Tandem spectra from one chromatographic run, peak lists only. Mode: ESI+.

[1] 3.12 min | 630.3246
Masse 129.1063 Int. 31; Masse 130.0496 Int. 10; Masse 147.0778 Int. 38; Masse 169.1315 Int. 9
Masse 171.0757 Int. 9; Masse 186.1261 Int. 9; Masse 211.1418 Int. 9; Masse 212.1522 Int. 9
Masse 227.0990 Int. 17; Masse 240.1332 Int. 14; Masse 244.1266 Int. 68; Masse 245.1285 Int. 28
Masse 337.1912 Int. 10; Masse 338.1901 Int. 10; Masse 371.0874 Int. 9; Masse 393.2143 Int. 10
Masse 398.0238 Int. 10; Masse 498.7166 Int. 12; Masse 542.7175 Int. 10; Masse 572.7338 Int. 10
Masse 627.3514 Int. 15; Masse 630.3230 Int. 100

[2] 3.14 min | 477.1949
Masse 120.0814 Int. 13; Masse 155.0793 Int. 11; Masse 163.0733 Int. 13; Masse 193.1086 Int. 13
Masse 199.0892 Int. 11; Masse 205.1068 Int. 12; Masse 239.0862 Int. 11; Masse 244.8878 Int. 11
Masse 269.9329 Int. 11; Masse 285.1079 Int. 11; Masse 302.1280 Int. 13; Masse 348.6790 Int. 11
Masse 351.7702 Int. 11; Masse 360.1816 Int. 11; Masse 378.1276 Int. 24; Masse 379.0735 Int. 12
Masse 403.1941 Int. 12; Masse 406.8429 Int. 13; Masse 417.0866 Int. 11; Masse 432.9561 Int. 11
Masse 434.1615 Int. 12; Masse 477.1939 Int. 100

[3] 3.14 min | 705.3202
Masse 143.0854 Int. 37; Masse 171.0770 Int. 37; Masse 205.0954 Int. 20; Masse 257.1207 Int. 29
Masse 260.1220 Int. 40; Masse 281.1178 Int. 20; Masse 283.0398 Int. 20; Masse 347.1755 Int. 23
Masse 369.8692 Int. 21; Masse 372.1117 Int. 22; Masse 402.0959 Int. 20; Masse 438.0687 Int. 20
Masse 483.2168 Int. 20; Masse 507.7213 Int. 20; Masse 555.2750 Int. 22; Masse 635.7117 Int. 22
Masse 644.0109 Int. 100; Masse 645.0129 Int. 45; Masse 665.7593 Int. 23; Masse 703.5936 Int. 20
Masse 703.7996 Int. 29; Masse 705.3255 Int. 47

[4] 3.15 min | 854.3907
Masse 155.0842 Int. 7; Masse 425.2371 Int. 7; Masse 549.5683 Int. 6; Masse 555.7722 Int. 8
Masse 565.9716 Int. 7; Masse 574.5450 Int. 9; Masse 604.5215 Int. 7; Masse 627.8181 Int. 7
Masse 644.0085 Int. 100; Masse 645.0167 Int. 9; Masse 646.0177 Int. 6; Masse 646.5610 Int. 6
Masse 664.7430 Int. 7; Masse 671.1053 Int. 7; Masse 706.3308 Int. 9; Masse 711.2477 Int. 7
Masse 753.4681 Int. 6; Masse 776.3488 Int. 7; Masse 786.6688 Int. 9; Masse 804.8922 Int. 6
Masse 834.4283 Int. 6; Masse 854.3839 Int. 15

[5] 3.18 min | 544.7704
Masse 120.0800 Int. 35; Masse 143.0828 Int. 18; Masse 177.1018 Int. 24; Masse 229.1526 Int. 38
Masse 231.1009 Int. 19; Masse 242.1088 Int. 17; Masse 323.0863 Int. 19; Masse 381.2039 Int. 18
Masse 410.1656 Int. 17; Masse 420.8386 Int. 18; Masse 442.7261 Int. 100; Masse 443.2228 Int. 38
Masse 465.7191 Int. 31; Masse 466.2128 Int. 29; Masse 471.2143 Int. 22; Masse 478.1859 Int. 26
Masse 498.9701 Int. 20; Masse 502.8899 Int. 20; Masse 504.5560 Int. 17; Masse 507.2283 Int. 18
Masse 533.2088 Int. 20; Masse 533.2778 Int. 18

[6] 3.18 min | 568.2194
Masse 325.0963 Int. 28; Masse 384.1334 Int. 29; Masse 387.0742 Int. 33; Masse 389.6628 Int. 30
Masse 393.1749 Int. 27; Masse 399.1298 Int. 28; Masse 406.1047 Int. 36; Masse 445.1242 Int. 27
Masse 453.7056 Int. 28; Masse 460.4196 Int. 30; Masse 468.7155 Int. 28; Masse 471.2270 Int. 48
Masse 476.7317 Int. 34; Masse 481.8879 Int. 33; Masse 494.4238 Int. 33; Masse 503.5506 Int. 31
Masse 511.6739 Int. 48; Masse 551.6793 Int. 29; Masse 554.7125 Int. 33; Masse 560.7260 Int. 38
Masse 566.2275 Int. 38; Masse 568.2233 Int. 100

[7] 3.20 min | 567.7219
Masse 116.0701 Int. 16; Masse 157.1033 Int. 18; Masse 204.0923 Int. 17; Masse 227.1036 Int. 16
Masse 297.1879 Int. 16; Masse 364.1049 Int. 17; Masse 366.1357 Int. 24; Masse 387.1918 Int. 17
Masse 390.1187 Int. 16; Masse 391.1432 Int. 17; Masse 406.0567 Int. 16; Masse 408.1689 Int. 18
Masse 453.1463 Int. 19; Masse 470.1947 Int. 16; Masse 470.7170 Int. 17; Masse 495.5088 Int. 17
Masse 511.2119 Int. 16; Masse 511.6710 Int. 21; Masse 530.7761 Int. 21; Masse 561.2142 Int. 17
Masse 565.7568 Int. 21; Masse 567.7206 Int. 100

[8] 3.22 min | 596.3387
Masse 127.0854 Int. 19; Masse 153.0932 Int. 14; Masse 155.0825 Int. 28; Masse 169.1319 Int. 100
Masse 172.1082 Int. 18; Masse 213.9797 Int. 15; Masse 215.1439 Int. 14; Masse 226.1165 Int. 21
Masse 226.1470 Int. 24; Masse 229.1570 Int. 17; Masse 230.1581 Int. 15; Masse 280.1113 Int. 19
Masse 297.1849 Int. 21; Masse 300.1287 Int. 16; Masse 345.0987 Int. 14; Masse 351.1997 Int. 14
Masse 354.2131 Int. 14; Masse 499.3840 Int. 16; Masse 505.8983 Int. 14; Masse 559.8809 Int. 17
Masse 577.0289 Int. 15; Masse 596.3408 Int. 91

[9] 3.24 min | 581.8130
Masse 143.0840 Int. 14; Masse 143.1192 Int. 13; Masse 171.0747 Int. 19; Masse 268.1240 Int. 23
Masse 298.1048 Int. 12; Masse 353.2245 Int. 12; Masse 408.6799 Int. 14; Masse 410.1860 Int. 12
Masse 442.2312 Int. 11; Masse 471.8448 Int. 12; Masse 493.2522 Int. 12; Masse 494.2204 Int. 13
Masse 496.7608 Int. 100; Masse 497.2604 Int. 29; Masse 497.7649 Int. 16; Masse 523.8937 Int. 11
Masse 550.2222 Int. 11; Masse 555.2875 Int. 21; Masse 556.3011 Int. 15; Masse 564.7276 Int. 12
Masse 578.2652 Int. 18; Masse 581.8136 Int. 77

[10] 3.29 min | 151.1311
Masse 96.9684 Int. 7; Masse 106.0658 Int. 7; Masse 107.0725 Int. 7; Masse 110.9749 Int. 5
Masse 115.0538 Int. 7; Masse 116.9293 Int. 7; Masse 120.0825 Int. 14; Masse 122.0981 Int. 9
Masse 122.1600 Int. 3; Masse 128.0159 Int. 5; Masse 132.0028 Int. 6; Masse 133.0039 Int. 3
Masse 134.0968 Int. 45; Masse 135.1037 Int. 100; Masse 135.1331 Int. 6; Masse 136.1070 Int. 18
Masse 138.0919 Int. 7; Masse 148.1134 Int. 8; Masse 149.1178 Int. 6; Masse 151.1316 Int. 35

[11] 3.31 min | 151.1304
Masse 103.0560 Int. 5; Masse 105.0577 Int. 4; Masse 106.0658 Int. 5; Masse 107.0849 Int. 5
Masse 108.0798 Int. 5; Masse 119.0131 Int. 6; Masse 119.0717 Int. 4; Masse 120.0803 Int. 9
Masse 121.0846 Int. 10; Masse 129.0222 Int. 4; Masse 132.0024 Int. 5; Masse 133.0889 Int. 5
Masse 134.0945 Int. 39; Masse 134.9389 Int. 5; Masse 135.1035 Int. 100; Masse 135.8907 Int. 3
Masse 136.1052 Int. 13; Masse 137.1123 Int. 3; Masse 141.9778 Int. 4; Masse 146.9992 Int. 3
Masse 149.1251 Int. 5; Masse 151.1302 Int. 29

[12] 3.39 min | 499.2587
Masse 110.0703 Int. 16; Masse 181.0967 Int. 12; Masse 209.0966 Int. 12; Masse 217.1170 Int. 34
Masse 218.1101 Int. 13; Masse 291.0853 Int. 12; Masse 314.1668 Int. 100; Masse 318.1553 Int. 12
Masse 342.6813 Int. 19; Masse 346.1511 Int. 15; Masse 357.0571 Int. 14; Masse 363.1783 Int. 18
Masse 373.1378 Int. 12; Masse 397.2384 Int. 12; Masse 417.1277 Int. 12; Masse 446.2125 Int. 26
Masse 463.8725 Int. 12; Masse 474.1903 Int. 13; Masse 480.8403 Int. 14; Masse 485.5299 Int. 13
Masse 490.2504 Int. 35; Masse 499.2635 Int. 15

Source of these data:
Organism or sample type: Streptococcus sp. C150
Instrument: maXis
Preparation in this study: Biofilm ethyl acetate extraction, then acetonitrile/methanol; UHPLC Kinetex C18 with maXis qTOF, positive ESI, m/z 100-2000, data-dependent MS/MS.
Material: biofilm extract
Data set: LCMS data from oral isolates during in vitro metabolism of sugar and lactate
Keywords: oral bacteria
